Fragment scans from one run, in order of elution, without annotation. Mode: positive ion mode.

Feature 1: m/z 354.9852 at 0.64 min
341.030,24
341.016,41
309.031,100
309.021,52
281.110,30
273.083,37
272.886,23
267.003,26
254.869,29
252.825,21
249.005,37
245.055,27
234.999,23
230.948,29
228.972,20
221.025,18
218.996,33
218.986,31
206.997,61
205.995,40
193.060,33
175.129,21

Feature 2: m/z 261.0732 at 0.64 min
247.013,9
237.141,6
223.914,10
223.902,16
222.966,13
221.983,23
221.959,9
220.009,8
219.987,6
219.949,8
216.978,100
204.196,14
198.970,12
195.980,6
192.970,7
192.959,5
192.942,6
179.930,9
177.946,13
164.997,12
156.963,8
151.926,9

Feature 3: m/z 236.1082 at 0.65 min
236.107,6
217.959,7
216.980,10
199.019,10
199.002,15
198.003,16
196.962,11
196.008,9
195.923,8
195.913,15
194.955,100
193.942,6
193.934,21
193.924,22
190.986,7
188.989,9
188.981,8
180.972,7
174.973,7
169.014,9
166.961,11
154.014,19

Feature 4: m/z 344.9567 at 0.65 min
329.163,25
328.159,19
309.028,19
285.852,15
283.264,38
270.873,15
264.859,17
261.879,13
254.865,31
252.967,18
248.096,13
247.031,13
245.829,21
226.951,13
224.965,25
219.062,15
215.971,15
212.108,15
196.229,14
187.095,14
187.077,100
169.074,30

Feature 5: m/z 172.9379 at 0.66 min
159.003,4
158.993,4
158.969,6
158.961,26
158.002,100
156.970,2
156.960,3
155.972,14
154.967,11
154.962,4

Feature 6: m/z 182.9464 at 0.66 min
182.946,38
169.011,47
168.982,55
168.971,22
168.046,39
167.974,50
167.023,75
167.014,100
165.052,45
165.043,22
164.037,28
162.059,31
159.008,37
151.961,22

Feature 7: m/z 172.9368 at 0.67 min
158.962,18
158.001,100
157.969,2
156.974,4
155.979,7
155.020,2
154.991,5
154.973,8
154.965,8

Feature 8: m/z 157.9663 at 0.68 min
154.036,100

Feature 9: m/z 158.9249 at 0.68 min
156.914,85
154.001,100

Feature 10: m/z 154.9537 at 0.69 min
155.089,4
154.990,100
154.962,10
154.078,16
154.063,6
153.965,10
153.956,4

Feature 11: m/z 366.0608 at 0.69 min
308.822,8
307.065,14
305.206,9
304.923,9
298.873,14
298.112,25
286.928,16
284.148,16
279.803,16
279.050,9
267.843,8
256.910,10
249.865,10
247.040,13
232.882,12
229.027,8
209.838,9
203.058,100
203.038,10
185.049,13
185.037,18
175.021,12

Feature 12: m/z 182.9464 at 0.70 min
178.995,41
169.007,21
168.978,38
168.017,33
167.959,28
167.008,100
166.037,20
166.026,20
165.052,21
165.040,30
159.975,20
155.022,28
153.957,26
151.984,28
150.972,17
150.960,21

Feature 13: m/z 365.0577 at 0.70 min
360.829,9
324.047,7
316.803,6
309.880,8
304.908,7
302.044,7
289.053,12
286.801,7
284.901,8
281.859,7
279.881,13
257.908,8
248.847,11
247.036,9
246.009,6
228.803,7
203.055,100
193.935,6
193.839,6
186.050,7
185.045,39
178.005,9

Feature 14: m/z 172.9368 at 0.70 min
159.105,4
158.960,30
158.094,3
158.002,100
156.964,8
155.971,2
154.996,2
154.987,3
154.966,5

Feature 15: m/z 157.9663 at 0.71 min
158.157,3
158.149,3
158.118,4
158.098,91
158.003,100
157.977,1
157.106,1
157.087,3
157.047,17
157.005,1
156.992,1

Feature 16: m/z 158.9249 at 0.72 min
159.101,32
159.081,7
159.071,2
159.048,2
159.027,7
159.006,9
158.961,48
158.164,11
158.150,2
158.123,4
158.116,6
158.100,42
158.091,62
158.051,2
158.003,100

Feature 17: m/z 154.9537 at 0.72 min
155.125,5
155.115,4
155.090,8
155.081,10
155.070,4
154.990,100
154.969,8
154.960,3
154.083,3
154.060,3
154.000,10
153.988,7

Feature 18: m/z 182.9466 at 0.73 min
182.950,47
175.048,29
169.001,30
168.978,100
167.950,30
167.012,82
167.000,49
165.996,53
165.209,77
165.052,56
163.991,43
152.037,39

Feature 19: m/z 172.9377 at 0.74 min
159.005,5
158.968,13
158.960,38
158.003,100
156.963,8
155.981,6
154.979,2
154.973,5

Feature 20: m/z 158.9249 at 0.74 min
157.096,100

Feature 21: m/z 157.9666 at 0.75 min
158.121,2
158.096,100
158.072,1
158.056,4
158.041,1
158.028,2
158.003,81
157.898,2
157.132,2
157.100,9
157.091,9
157.076,3
157.063,3
157.048,23
157.036,6
157.028,1
156.965,4

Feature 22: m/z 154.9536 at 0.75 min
155.112,2
155.092,6
154.990,100
154.969,3
154.962,2
154.079,3
154.044,7
154.000,7
153.992,3

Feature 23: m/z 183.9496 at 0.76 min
178.989,21
178.112,52
170.085,23
170.042,23
169.983,31
168.980,59
168.952,28
167.979,49
167.968,21
167.011,100
166.960,22
165.049,31
165.031,23
157.986,20
154.967,23
153.811,21
151.039,43

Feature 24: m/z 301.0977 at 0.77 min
264.921,11
263.881,10
263.868,48
263.855,15
262.874,15
262.856,24
260.871,10
258.889,41
242.991,12
239.969,15
221.955,18
218.904,13
218.875,11
218.865,13
217.870,23
217.859,100
216.859,14
215.873,15
215.861,23
205.026,11
202.009,14
172.864,28

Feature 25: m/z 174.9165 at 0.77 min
160.049,4
159.960,5
159.005,2
158.994,2
158.961,59
158.002,100
157.976,2
156.967,4
156.016,2
155.970,3

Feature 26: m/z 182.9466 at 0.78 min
182.949,39
178.992,46
168.047,39
166.073,18
165.957,19
165.052,29
156.079,43
155.028,16
153.958,100
152.985,34

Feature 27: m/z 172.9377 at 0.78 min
159.004,3
158.961,37
158.002,100
156.970,5
155.972,13
154.984,3
154.969,2
154.960,3

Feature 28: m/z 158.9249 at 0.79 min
149.971,100

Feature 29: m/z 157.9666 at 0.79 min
151.075,100

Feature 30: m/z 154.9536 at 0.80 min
150.061,100

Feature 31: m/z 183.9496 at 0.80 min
178.996,32
168.987,32
168.048,37
167.977,40
167.034,49
167.015,100
167.002,33
166.959,67
164.992,32
164.984,32
159.962,37
153.960,32

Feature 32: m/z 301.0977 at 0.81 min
283.162,6
283.043,8
268.991,6
267.955,7
267.899,9
266.994,10
263.875,21
263.864,10
263.199,12
262.884,8
262.865,7
262.850,13
261.865,8
258.884,27
219.864,7
218.864,7
217.859,100
215.861,11
207.880,6
174.876,7
173.871,9
172.861,9

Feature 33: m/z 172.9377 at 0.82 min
158.962,31
158.951,5
158.002,100
157.971,2
157.066,4
155.981,4
155.971,12
154.991,4
154.965,13
151.961,2

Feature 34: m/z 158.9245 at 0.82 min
159.122,10
159.111,12
159.099,21
159.033,3
159.027,3
159.015,3
159.007,3
158.998,5
158.962,40
158.955,14
158.160,10
158.127,3
158.120,4
158.097,100
158.041,3
158.003,100

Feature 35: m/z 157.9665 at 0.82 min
155.089,77
152.852,100

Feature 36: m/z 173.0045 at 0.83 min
158.999,2
158.963,48
158.001,100
157.071,4
156.972,3
156.961,4
155.976,5
155.969,6
154.980,3
154.967,11
154.957,2

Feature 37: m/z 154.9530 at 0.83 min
155.158,4
155.087,3
155.071,5
154.990,100
154.966,3
154.100,3
154.084,5
154.078,8
154.060,3
153.999,4
153.956,10

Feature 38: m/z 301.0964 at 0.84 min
285.108,6
283.052,14
267.902,10
263.865,29
262.856,16
258.901,12
258.889,42
245.862,6
243.896,8
237.902,7
233.151,6
218.868,17
217.860,100
216.859,12
215.874,9
215.866,10
214.898,17
207.831,6
202.864,7
173.872,25
172.866,7
171.988,6

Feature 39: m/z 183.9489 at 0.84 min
182.061,26
181.901,27
180.779,35
178.986,40
174.183,24
169.997,36
169.984,46
168.989,55
168.976,40
168.050,27
167.970,31
167.960,26
167.023,31
167.010,100
166.956,68
166.078,25
164.949,36
160.016,26
160.008,64

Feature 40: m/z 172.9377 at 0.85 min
159.112,2
158.962,78
158.001,100
157.966,3
157.068,3
156.976,2
156.970,3
155.974,22
154.987,5
154.963,22
153.954,6

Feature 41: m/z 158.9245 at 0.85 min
159.123,5
159.115,3
159.104,19
159.095,8
159.071,2
159.007,6
158.990,2
158.964,25
158.957,19
158.821,3
158.120,18
158.096,100
158.073,7
158.063,5
158.039,2
158.003,97

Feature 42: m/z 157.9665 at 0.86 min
158.151,2
158.128,4
158.117,15
158.095,83
158.072,7
158.003,100
157.099,8
157.067,93
157.044,4

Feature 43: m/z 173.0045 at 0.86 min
170.971,3
159.015,5
158.963,30
158.955,22
158.067,3
158.002,100
157.067,11
156.972,7
156.920,4
155.975,13
155.965,6
154.972,7
154.963,4

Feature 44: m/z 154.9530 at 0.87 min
150.988,100

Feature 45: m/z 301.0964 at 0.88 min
285.102,16
284.282,16
274.902,28
266.106,28
263.865,100
262.992,23
262.858,68
259.877,20
259.047,23
258.887,43
251.902,18
240.893,20
231.040,26
218.873,29
218.860,36
217.863,84
217.853,61
213.883,16
173.862,20
173.012,30
172.862,49
160.980,22

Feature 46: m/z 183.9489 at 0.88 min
175.173,32
169.994,25
169.976,31
168.984,41
168.021,32
167.984,30
167.015,100
167.008,32
166.959,54
166.014,27
156.973,26
152.098,30

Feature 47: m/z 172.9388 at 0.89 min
159.015,3
159.008,5
158.965,19
158.957,29
158.003,100
157.976,2
156.967,7
156.923,4
156.098,3
156.017,4
155.980,4
155.968,5
154.990,4
154.969,12
154.959,5

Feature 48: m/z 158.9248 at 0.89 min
157.082,100

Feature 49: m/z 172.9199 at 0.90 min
159.021,3
159.005,5
158.964,25
158.955,17
158.002,100
157.953,3
156.970,2
156.924,2
155.973,12
154.987,10
154.977,3
154.966,6
153.950,3

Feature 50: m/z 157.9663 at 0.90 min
158.165,2
158.149,5
158.116,3
158.096,86
158.039,2
158.002,100
157.110,2
157.096,2
157.087,5
157.072,2
157.063,5
157.052,14
157.042,7
156.971,3

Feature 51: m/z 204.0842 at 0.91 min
189.092,12
188.053,27
188.043,17
187.052,11
186.956,31
186.774,17
185.025,16
184.953,16
176.974,14
172.976,39
170.936,20
168.958,11
168.917,18
167.006,24
166.966,20
166.956,100
164.896,11
163.015,15
162.999,17
162.990,16
154.997,10
153.975,20

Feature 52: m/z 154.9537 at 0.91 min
154.956,100
149.985,84

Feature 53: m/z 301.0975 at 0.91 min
271.091,11
267.901,15
267.004,25
264.094,13
263.866,60
262.870,13
262.854,15
262.017,17
262.004,10
258.885,85
254.897,14
243.902,12
242.907,14
239.003,11
235.862,13
230.891,10
227.029,11
219.905,29
217.859,100
175.875,10
173.868,21
168.897,12

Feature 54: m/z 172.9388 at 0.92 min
159.009,3
158.959,45
158.002,100
156.971,3
156.057,3
155.975,6
155.078,2
154.986,2
154.967,7

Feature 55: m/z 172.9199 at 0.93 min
169.788,3
159.013,8
158.960,37
158.002,100
156.970,3
156.963,3
156.921,3
155.976,8
155.966,4
154.978,4
154.968,17
153.958,2

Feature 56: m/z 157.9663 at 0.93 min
158.162,1
158.151,1
158.096,100
158.001,63
157.108,3
157.100,3
157.088,1
157.077,1
157.067,4
157.046,25

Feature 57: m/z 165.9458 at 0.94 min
155.979,100
155.966,15
152.937,15
152.018,12
151.035,46
151.027,46
150.974,11
150.061,17
150.047,12
149.971,12

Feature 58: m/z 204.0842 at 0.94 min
189.021,5
187.961,8
187.157,5
186.959,11
186.952,9
185.924,6
176.028,15
170.938,6
170.042,6
168.993,6
166.958,100
166.904,6
165.094,5
165.026,5
163.952,5
163.013,8
163.001,8
162.976,6
160.988,11
159.024,8
157.072,5
152.980,6

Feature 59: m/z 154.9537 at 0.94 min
155.151,4
155.121,12
155.102,3
155.085,19
155.074,4
155.046,3
155.040,4
154.988,100
154.958,4
154.100,6
154.093,4
154.086,3
154.062,4
154.003,4
153.993,5
153.957,8

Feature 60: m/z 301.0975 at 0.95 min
286.911,9
268.981,22
267.951,10
263.863,24
262.860,30
262.848,13
260.080,7
258.894,28
258.883,14
245.802,7
244.873,14
232.900,7
230.905,8
220.863,9
219.943,13
217.861,100
216.861,8
215.871,7
215.860,7
213.870,6
158.865,6
155.032,6

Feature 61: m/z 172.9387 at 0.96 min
159.108,4
159.006,2
158.961,55
158.002,100
156.966,6
156.918,2
156.009,2
155.980,6
155.966,4
154.992,2
154.975,2
154.968,8

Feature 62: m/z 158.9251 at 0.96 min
159.144,2
159.133,5
159.114,7
159.101,8
159.091,1
159.078,3
159.059,3
159.009,1
158.973,3
158.964,18
158.957,19
158.150,3
158.117,3
158.096,90
158.045,3
158.002,100

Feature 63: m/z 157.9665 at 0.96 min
157.964,100
154.936,90
153.090,95

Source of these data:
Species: Zostera marina
Study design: Eelgrass (Zostera marina) leaf surface and whole tissue metabolites were compared across extraction methods by LC-MS/MS to understand chemical defence against epiphytic yeasts. Surface extracts were obtained by C18 adsorption or isopropanol dipping, and whole leaf extracts by methanol extraction before and after surface removal.
Sample: method: UPLC-QTOF DDA MS/MS, 1 uL injection; material: leaf; extract: leaf surface, isopropanol dipping
Data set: Zostera 171106 CDWpeak 150-1200mz
